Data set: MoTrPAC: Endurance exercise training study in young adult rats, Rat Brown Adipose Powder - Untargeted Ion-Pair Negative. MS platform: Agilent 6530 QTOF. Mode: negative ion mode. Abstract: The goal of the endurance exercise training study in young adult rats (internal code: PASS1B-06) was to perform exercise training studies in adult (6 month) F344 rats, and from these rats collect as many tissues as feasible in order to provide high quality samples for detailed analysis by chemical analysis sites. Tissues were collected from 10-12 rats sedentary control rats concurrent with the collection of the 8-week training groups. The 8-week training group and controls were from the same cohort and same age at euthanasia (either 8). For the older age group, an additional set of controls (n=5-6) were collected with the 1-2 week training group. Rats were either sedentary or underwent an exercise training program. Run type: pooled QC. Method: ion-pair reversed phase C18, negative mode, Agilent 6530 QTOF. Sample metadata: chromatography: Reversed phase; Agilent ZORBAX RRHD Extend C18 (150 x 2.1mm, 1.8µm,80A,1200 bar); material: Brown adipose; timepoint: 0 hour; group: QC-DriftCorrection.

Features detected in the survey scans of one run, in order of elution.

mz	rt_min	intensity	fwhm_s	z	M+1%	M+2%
117.929	3.89	3.8e3	7	-	-	-
326.017	3.89	2.3e3	6	-	-	-
425.062	3.89	2.2e3	9	-	-	-
436.108	3.91	3.8e3	9	1	25	-
134.895	3.91	3.0e3	15	-	-	-
440.029	3.91	2.8e3	10	1	33	-
535.155	3.91	2.8e3	6	-	-	-
385.009	3.91	2.2e3	7	-	-	-
216.854	3.93	3.8e3	31	-	-	-
349.077	3.93	2.7e3	8	-	-	-
443.036	3.94	3.5e3	7	-	-	-
425.064	3.94	2.5e3	6	-	-	-
199.851	3.94	2.1e3	22	-	-	-
1037.931	3.96	1.1e4	9	1	34	13
955.971	3.96	2.3e3	11	-	-	-
556.964	3.98	2.9e3	7	-	-	-
368.923	3.98	2.5e3	28	-	-	-
398.982	4.01	5.2e3	26	-	-	-
498.981	4.01	3.4e3	23	-	-	-
531.921	4.01	2.6e3	24	-	-	-
381.009	4.03	4.5e3	25	-	-	-
610.911	4.03	2.3e3	18	-	-	-
494.936	4.03	2.2e3	5	-	-	-
392.965	4.04	4.9e3	28	-	-	-
340.993	4.04	2.6e3	18	-	-	-
534.923	4.04	2.3e3	7	-	-	-
592.938	4.04	2.1e3	24	-	-	-
574.947	4.06	3.0e3	23	1	39	100
434.951	4.06	3.0e3	26	-	-	-
251.975	4.06	2.1e3	26	-	-	-
429.950	4.08	4.4e3	25	-	-	-
463.012	4.08	2.6e3	24	-	-	-
623.882	4.08	2.1e3	25	-	-	-
236.972	4.09	5.0e3	28	-	-	-
232.869	4.09	3.1e3	26	-	-	-
492.944	4.09	3.0e3	27	-	-	-
450.920	4.09	2.2e3	7	-	-	-
558.971	4.14	2.1e3	6	-	-	-
189.957	4.16	3.6e3	28	-	-	-
374.993	4.18	5.2e3	26	-	-	-
130.944	4.18	4.9e3	28	-	-	-
511.952	4.18	4.0e3	24	-	-	-
516.955	4.18	3.3e3	27	-	-	-
611.926	4.18	2.5e3	23	-	-	-
598.957	4.18	2.3e3	23	1	39	-
538.997	4.18	2.1e3	24	-	-	-
316.979	4.19	4.3e3	27	-	-	-
232.976	4.19	2.2e3	24	-	-	-
299.006	4.21	6.5e3	26	-	-	-
435.965	4.21	2.9e3	26	-	-	-
476.965	4.21	2.5e3	25	-	-	-
531.978	4.21	2.1e3	24	-	-	-
141.017	4.23	6.8e3	26	-	-	-
556.970	4.23	4.1e3	25	-	-	-
412.933	4.23	3.0e3	28	-	-	-
394.961	4.23	2.9e3	26	-	-	-
456.996	4.23	2.9e3	25	1	28	-
347.946	4.24	4.7e3	25	-	-	-
529.924	4.24	4.6e3	24	-	-	-
124.008	4.24	3.3e3	9	-	-	-
410.938	4.24	3.1e3	30	-	-	-
118.926	4.24	2.9e3	28	-	-	-
416.978	4.24	2.4e3	23	-	-	-
705.887	4.24	2.1e3	8	-	-	-
474.967	4.26	5.2e3	24	-	-	-
267.935	4.26	5.2e3	29	-	-	-
480.985	4.26	3.7e3	26	-	-	-
687.911	4.26	2.5e3	22	-	-	-
455.995	4.26	2.5e3	25	-	-	-
447.922	4.28	5.7e3	26	-	-	-
605.911	4.28	2.6e3	23	-	-	-
132.030	4.33	9.4e3	7	-	-	-
229.999	4.33	4.4e3	10	-	-	-
386.987	4.33	2.5e3	11	-	-	-
282.085	4.33	2.4e3	14	-	-	-
103.921	4.33	2.2e3	16	-	-	-
324.998	4.33	2.2e3	6	-	-	-
231.956	4.34	6.7e3	5	-	-	-
303.015	4.34	5.6e3	7	-	-	-
320.987	4.34	4.1e3	6	1	31	50
200.973	4.34	3.1e3	6	-	-	-
115.921	4.34	2.3e3	6	-	-	-
287.050	4.36	8.2e3	6	-	-	-
317.980	4.36	7.3e3	6	1	28	-
436.053	4.36	4.8e3	6	-	-	-
244.963	4.36	3.1e3	8	-	-	-
472.999	4.36	2.9e3	6	1	25	-
480.947	4.39	2.8e3	10	-	-	-
166.012	4.41	2.2e3	10	-	-	-
266.946	4.43	8.4e3	7	-	-	-
335.049	4.43	5.3e3	6	-	-	-
342.982	4.43	2.4e3	8	-	-	-
282.941	4.44	3.3e3	9	-	-	-
300.953	4.44	2.4e3	8	-	-	-
368.963	4.44	2.1e3	9	-	-	-
165.005	4.46	8.7e3	9	-	-	-
197.032	4.46	7.3e3	10	-	-	-
267.939	4.46	4.3e3	9	-	-	-
364.967	4.46	2.5e3	8	-	-	-
394.964	4.53	2.4e3	15	-	-	-
